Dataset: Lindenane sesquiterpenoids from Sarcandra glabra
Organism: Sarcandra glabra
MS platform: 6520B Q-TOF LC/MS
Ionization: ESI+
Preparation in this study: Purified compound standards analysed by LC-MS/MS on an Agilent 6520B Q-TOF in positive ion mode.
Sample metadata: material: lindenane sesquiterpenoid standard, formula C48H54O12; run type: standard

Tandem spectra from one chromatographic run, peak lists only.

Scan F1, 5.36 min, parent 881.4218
(881.421,100%)
(59.062,4%)

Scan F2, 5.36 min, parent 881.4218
(881.420,100%)
(59.062,65%)
(60.065,2%)

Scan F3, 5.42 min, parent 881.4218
(881.422,100%)
(59.061,4%)

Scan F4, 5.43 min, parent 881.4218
(881.423,100%)
(59.062,62%)
(60.065,2%)

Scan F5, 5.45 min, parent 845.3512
(845.352,100%)
(571.230,2%)

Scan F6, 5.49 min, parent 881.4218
(881.422,100%)
(59.061,5%)

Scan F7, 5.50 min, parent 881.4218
(881.420,100%)
(59.062,89%)

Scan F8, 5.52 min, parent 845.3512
(845.349,100%)
(571.226,2%)

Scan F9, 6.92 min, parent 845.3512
(845.351,100%)
(571.230,2%)

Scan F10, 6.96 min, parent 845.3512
(845.348,100%)
(571.227,1%)

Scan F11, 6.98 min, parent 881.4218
(881.418,100%)
(59.061,5%)

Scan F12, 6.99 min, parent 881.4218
(881.418,100%)
(59.062,88%)

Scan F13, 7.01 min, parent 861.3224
(861.321,100%)
(587.198,1%)
(537.088,1%)
(588.226,1%)

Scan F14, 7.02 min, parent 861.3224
(861.322,100%)
(587.201,7%)
(588.205,3%)
(312.061,1%)
(587.388,1%)

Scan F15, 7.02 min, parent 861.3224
(861.322,100%)
(587.201,86%)
(588.203,32%)
(589.207,12%)
(313.082,5%)
(586.196,5%)
(587.395,4%)
(587.515,2%)
(588.393,2%)

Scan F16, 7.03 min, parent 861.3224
(587.203,100%)
(588.206,30%)
(861.324,17%)
(589.207,10%)
(313.079,8%)
(557.191,5%)
(587.400,5%)
(586.194,4%)
(314.089,3%)
(312.070,3%)

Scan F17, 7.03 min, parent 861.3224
(314.106,100%)
(313.071,68%)
(291.933,62%)
(295.114,61%)
(587.180,42%)
(557.215,40%)
(98.976,38%)
(600.923,32%)
(685.737,31%)
(236.045,24%)

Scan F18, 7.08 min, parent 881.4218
(881.420,100%)
(59.061,8%)

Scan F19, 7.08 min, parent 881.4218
(881.420,100%)
(59.062,87%)
(60.065,4%)
